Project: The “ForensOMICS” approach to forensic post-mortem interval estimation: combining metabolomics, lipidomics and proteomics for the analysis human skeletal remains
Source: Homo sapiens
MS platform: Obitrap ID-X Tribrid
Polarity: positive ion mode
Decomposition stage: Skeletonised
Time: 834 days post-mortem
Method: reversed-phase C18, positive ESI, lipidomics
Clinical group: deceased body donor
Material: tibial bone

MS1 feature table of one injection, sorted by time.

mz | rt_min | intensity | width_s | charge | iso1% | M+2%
478.9750 | 1.53 | 7.5e5 | 7 | - | - | -
523.3357 | 1.53 | 6.3e5 | 4 | - | - | -
626.0634 | 1.53 | 4.7e5 | 8 | - | - | -
954.4783 | 1.53 | 3.5e5 | 3 | - | - | -
1001.4903 | 1.53 | 3.1e5 | 5 | - | - | -
1010.4978 | 1.53 | 2.9e5 | 4 | - | - | -
552.6865 | 1.54 | 9.7e5 | 4 | - | - | -
493.6509 | 1.54 | 9.6e5 | 6 | - | - | -
494.3196 | 1.54 | 5.0e5 | 5 | - | - | -
754.4753 | 1.54 | 4.1e5 | 3 | - | - | -
945.4811 | 1.54 | 3.5e5 | 4 | - | - | -
820.5141 | 1.54 | 3.4e5 | 6 | - | - | -
987.4814 | 1.54 | 2.7e5 | 4 | - | - | -
980.4954 | 1.55 | 3.5e5 | 3 | - | - | -
479.3098 | 1.56 | 7.3e5 | 5 | - | - | -
555.3534 | 1.56 | 7.2e5 | 5 | - | - | -
582.3711 | 1.56 | 6.7e5 | 5 | - | - | -
961.4850 | 1.56 | 6.7e5 | 5 | - | - | -
828.9393 | 1.56 | 5.2e5 | 6 | - | - | -
825.9357 | 1.56 | 5.2e5 | 3 | - | - | -
926.4706 | 1.56 | 5.0e5 | 7 | - | - | -
999.4893 | 1.56 | 3.8e5 | 5 | - | - | -
930.9944 | 1.56 | 3.3e5 | 3 | - | - | -
1026.5080 | 1.56 | 3.1e5 | 3 | - | - | -
834.4217 | 1.56 | 3.0e5 | 6 | - | - | -
688.5202 | 1.57 | 1.0e6 | 3 | - | - | -
577.3666 | 1.57 | 9.5e5 | 6 | 2 | 70 | -
493.9853 | 1.57 | 8.3e5 | 3 | - | - | -
842.0246 | 1.57 | 7.3e5 | 6 | - | - | -
776.5725 | 1.57 | 7.1e5 | 5 | - | - | -
630.8443 | 1.57 | 7.0e5 | 4 | - | - | -
840.4300 | 1.57 | 6.3e5 | 6 | - | - | -
697.8609 | 1.57 | 6.2e5 | 3 | - | - | -
792.9273 | 1.57 | 6.1e5 | 2 | - | - | -
659.3496 | 1.57 | 5.8e5 | 10 | - | - | -
715.3809 | 1.57 | 5.6e5 | 8 | - | - | -
726.5245 | 1.57 | 5.6e5 | 5 | - | - | -
508.9948 | 1.57 | 5.4e5 | 5 | - | - | -
948.4815 | 1.57 | 5.2e5 | 4 | - | - | -
776.4878 | 1.57 | 5.1e5 | 5 | - | - | -
553.0208 | 1.57 | 4.8e5 | 7 | - | - | -
903.9627 | 1.57 | 4.4e5 | 6 | 2 | 128 | -
995.4997 | 1.57 | 3.5e5 | 7 | - | - | -
1081.5294 | 1.57 | 2.8e5 | 6 | - | - | -
764.4040 | 1.58 | 6.8e5 | 5 | - | - | -
825.4161 | 1.58 | 6.1e5 | 5 | - | - | -
533.3407 | 1.58 | 6.0e5 | 6 | - | - | -
762.8934 | 1.58 | 5.7e5 | 3 | - | - | -
793.9330 | 1.58 | 5.3e5 | 5 | - | - | -
707.8817 | 1.58 | 5.2e5 | 5 | - | - | -
952.4952 | 1.58 | 5.0e5 | 5 | - | - | -
804.9083 | 1.58 | 4.9e5 | 3 | - | - | -
464.2999 | 1.58 | 4.6e5 | 6 | - | - | -
879.4679 | 1.58 | 4.4e5 | 4 | - | - | -
1140.5626 | 1.58 | 4.3e5 | 5 | - | - | -
511.3276 | 1.58 | 3.7e5 | 3 | - | - | -
843.4478 | 1.58 | 3.1e5 | 5 | - | - | -
555.8561 | 1.59 | 6.0e5 | 2 | - | - | -
1004.5092 | 1.59 | 5.5e5 | 6 | - | - | -
664.8390 | 1.59 | 4.8e5 | 3 | - | - | -
946.4943 | 1.59 | 4.5e5 | 3 | - | - | -
758.3857 | 1.59 | 3.8e5 | 6 | - | - | -
608.8514 | 1.59 | 3.6e5 | 3 | - | - | -
911.9605 | 1.59 | 3.3e5 | 5 | - | - | -
708.3703 | 1.60 | 6.9e5 | 9 | - | - | -
850.4444 | 1.60 | 6.3e5 | 5 | 1 | 78 | -
807.4336 | 1.60 | 6.1e5 | 7 | - | - | -
738.3793 | 1.60 | 6.0e5 | 4 | - | - | -
874.4414 | 1.60 | 4.9e5 | 5 | - | - | -
877.4546 | 1.60 | 4.3e5 | 5 | - | - | -
962.5039 | 1.60 | 4.2e5 | 3 | - | - | -
819.4348 | 1.61 | 8.6e5 | 3 | 1 | 58 | -
680.3710 | 1.61 | 6.4e5 | 6 | - | - | -
678.3609 | 1.61 | 5.7e5 | 7 | - | - | -
722.3491 | 1.61 | 5.5e5 | 2 | - | - | -
740.4639 | 1.61 | 5.4e5 | 6 | - | - | -
635.3158 | 1.61 | 5.4e5 | 8 | - | - | -
748.3672 | 1.61 | 5.3e5 | 6 | - | - | -
810.4083 | 1.61 | 5.1e5 | 5 | - | - | -
846.4456 | 1.61 | 4.7e5 | 5 | - | - | -
762.3803 | 1.61 | 4.6e5 | 3 | - | - | -
777.3902 | 1.61 | 4.6e5 | 9 | - | - | -
650.8588 | 1.61 | 4.5e5 | 2 | - | - | -
860.4308 | 1.61 | 4.4e5 | 6 | - | - | -
630.3467 | 1.61 | 4.2e5 | 6 | - | - | -
834.4477 | 1.61 | 4.0e5 | 3 | - | - | -
710.3461 | 1.61 | 3.8e5 | 5 | - | - | -
809.3941 | 1.61 | 2.6e5 | 7 | - | - | -
722.3840 | 1.62 | 1.0e6 | 5 | - | - | -
696.4376 | 1.62 | 9.4e5 | 3 | - | - | -
651.3479 | 1.62 | 7.8e5 | 6 | - | - | -
663.3473 | 1.62 | 7.8e5 | 6 | - | - | -
864.4594 | 1.62 | 6.8e5 | 2 | - | - | -
593.3049 | 1.62 | 6.0e5 | 3 | - | - | -
706.3518 | 1.62 | 5.9e5 | 6 | - | - | -
847.4319 | 1.62 | 5.8e5 | 6 | - | - | -
595.3197 | 1.62 | 5.8e5 | 6 | - | - | -
682.3547 | 1.62 | 5.4e5 | 4 | - | - | -
896.4580 | 1.62 | 5.4e5 | 7 | - | - | -
793.4212 | 1.62 | 5.3e5 | 7 | - | - | -
778.4180 | 1.62 | 5.1e5 | 5 | - | - | -
696.3671 | 1.62 | 4.9e5 | 5 | - | - | -
609.3004 | 1.62 | 4.6e5 | 3 | - | - | -
853.4556 | 1.62 | 4.3e5 | 3 | - | - | -
776.4000 | 1.62 | 4.1e5 | 6 | - | - | -
681.3603 | 1.62 | 4.1e5 | 6 | - | - | -
538.2620 | 1.62 | 4.1e5 | 3 | - | - | -
889.4484 | 1.62 | 3.8e5 | 3 | - | - | -
582.2889 | 1.62 | 3.5e5 | 3 | - | - | -
495.7972 | 1.62 | 3.3e5 | 5 | - | - | -
720.3682 | 1.63 | 9.1e5 | 3 | - | - | -
538.2993 | 1.63 | 8.6e5 | 4 | - | - | -
497.2726 | 1.63 | 8.2e5 | 6 | - | - | -
679.3419 | 1.63 | 6.7e5 | 5 | 1 | 69 | -
649.3303 | 1.63 | 5.9e5 | 7 | - | - | -
511.2517 | 1.63 | 5.7e5 | 7 | - | - | -
637.3314 | 1.63 | 5.1e5 | 7 | - | - | -
639.3442 | 1.63 | 4.7e5 | 5 | - | - | -
625.3314 | 1.63 | 4.6e5 | 9 | - | - | -
668.3397 | 1.63 | 4.1e5 | 7 | - | - | -
830.4140 | 1.63 | 3.7e5 | 3 | - | - | -
608.3040 | 1.63 | 3.4e5 | 6 | - | - | -
721.4033 | 1.63 | 3.4e5 | 5 | - | - | -
566.2935 | 1.64 | 1.0e6 | 4 | - | - | -
666.3603 | 1.64 | 6.3e5 | 7 | - | - | -
784.4037 | 1.64 | 5.6e5 | 9 | - | - | -
552.2785 | 1.64 | 5.4e5 | 4 | - | - | -
441.2463 | 1.64 | 4.9e5 | 4 | - | - | -
759.3817 | 1.64 | 4.7e5 | 4 | - | - | -
554.2943 | 1.64 | 4.7e5 | 7 | - | - | -
522.3035 | 1.64 | 4.6e5 | 7 | - | - | -
841.4186 | 1.64 | 4.2e5 | 4 | - | - | -
770.9058 | 1.64 | 3.1e5 | 5 | - | - | -
890.4724 | 1.64 | 3.0e5 | 4 | - | - | -
467.2617 | 1.65 | 8.3e5 | 7 | - | - | -
398.2039 | 1.65 | 8.1e5 | 5 | - | - | -
692.3733 | 1.65 | 8.0e5 | 6 | - | - | -
469.2411 | 1.65 | 7.8e5 | 6 | - | - | -
440.2144 | 1.65 | 6.7e5 | 8 | - | - | -
481.2410 | 1.65 | 6.7e5 | 6 | - | - | -
592.3106 | 1.65 | 6.4e5 | 5 | - | - | -
524.2835 | 1.65 | 6.2e5 | 5 | - | - | -
533.2337 | 1.65 | 5.9e5 | 4 | - | - | -
525.2672 | 1.65 | 5.8e5 | 7 | - | - | -
537.2669 | 1.65 | 5.7e5 | 6 | - | - | -
370.2091 | 1.65 | 5.4e5 | 6 | - | - | -
609.3387 | 1.65 | 5.4e5 | 9 | - | - | -
607.3214 | 1.65 | 5.1e5 | 7 | - | - | -
550.2988 | 1.65 | 5.0e5 | 7 | - | - | -
552.3144 | 1.65 | 5.0e5 | 7 | - | - | -
647.3153 | 1.65 | 4.9e5 | 3 | - | - | -
771.3828 | 1.65 | 4.7e5 | 5 | - | - | -
400.2194 | 1.65 | 4.6e5 | 6 | - | - | -
581.3083 | 1.65 | 4.5e5 | 9 | - | - | -
582.3256 | 1.65 | 4.5e5 | 7 | - | - | -
714.3594 | 1.65 | 4.4e5 | 9 | - | - | -
927.4673 | 1.65 | 4.3e5 | 5 | - | - | -
596.3028 | 1.65 | 4.2e5 | 6 | - | - | -
479.2246 | 1.65 | 3.9e5 | 4 | - | - | -
777.4261 | 1.65 | 3.6e5 | 7 | - | - | -
619.3210 | 1.65 | 3.6e5 | 6 | - | - | -
661.3340 | 1.65 | 3.4e5 | 5 | - | - | -
720.4032 | 1.65 | 3.3e5 | 3 | - | - | -
509.2350 | 1.65 | 3.3e5 | 5 | - | - | -
818.4162 | 1.65 | 3.2e5 | 3 | - | - | -
382.2093 | 1.66 | 9.5e5 | 3 | - | - | -
489.2443 | 1.66 | 9.4e5 | 5 | - | - | -
437.2361 | 1.66 | 9.4e5 | 2 | - | - | -
623.3161 | 1.66 | 9.3e5 | 5 | - | - | -
447.2335 | 1.66 | 9.1e5 | 4 | - | - | -
425.2516 | 1.66 | 8.7e5 | 6 | - | - | -
393.2108 | 1.66 | 8.6e5 | 2 | - | - | -
396.2247 | 1.66 | 8.4e5 | 8 | - | - | -
763.4111 | 1.66 | 8.2e5 | 3 | - | - | -
568.3092 | 1.66 | 7.9e5 | 6 | - | - | -
517.2391 | 1.66 | 7.8e5 | 4 | - | - | -
616.3081 | 1.66 | 7.3e5 | 6 | - | - | -
687.3454 | 1.66 | 7.2e5 | 5 | - | - | -
629.3380 | 1.66 | 7.1e5 | 8 | - | - | -
635.3519 | 1.66 | 6.9e5 | 3 | - | - | -
569.3114 | 1.66 | 6.8e5 | 4 | - | - | -
354.2139 | 1.66 | 6.8e5 | 4 | - | - | -
371.2286 | 1.66 | 6.7e5 | 8 | - | - | -
634.3198 | 1.66 | 6.6e5 | 6 | - | - | -
547.2495 | 1.66 | 6.4e5 | 4 | - | - | -
694.3878 | 1.66 | 6.3e5 | 8 | - | - | -
436.2186 | 1.66 | 6.2e5 | 2 | - | - | -
483.2570 | 1.66 | 6.1e5 | 5 | - | - | -
637.3671 | 1.66 | 6.0e5 | 7 | - | - | -
667.3778 | 1.66 | 5.9e5 | 4 | - | - | -
525.2869 | 1.66 | 5.8e5 | 4 | - | - | -
493.2399 | 1.66 | 5.7e5 | 3 | - | - | -
588.2763 | 1.66 | 5.7e5 | 6 | - | - | -
384.2249 | 1.66 | 5.6e5 | 7 | - | - | -
744.3685 | 1.66 | 5.6e5 | 5 | - | - | -
410.2040 | 1.66 | 5.6e5 | 8 | - | - | -
491.2231 | 1.66 | 5.5e5 | 4 | - | - | -
463.2292 | 1.66 | 5.5e5 | 3 | - | - | -
465.2459 | 1.66 | 5.5e5 | 7 | - | - | -
562.2980 | 1.66 | 5.4e5 | 4 | - | - | -
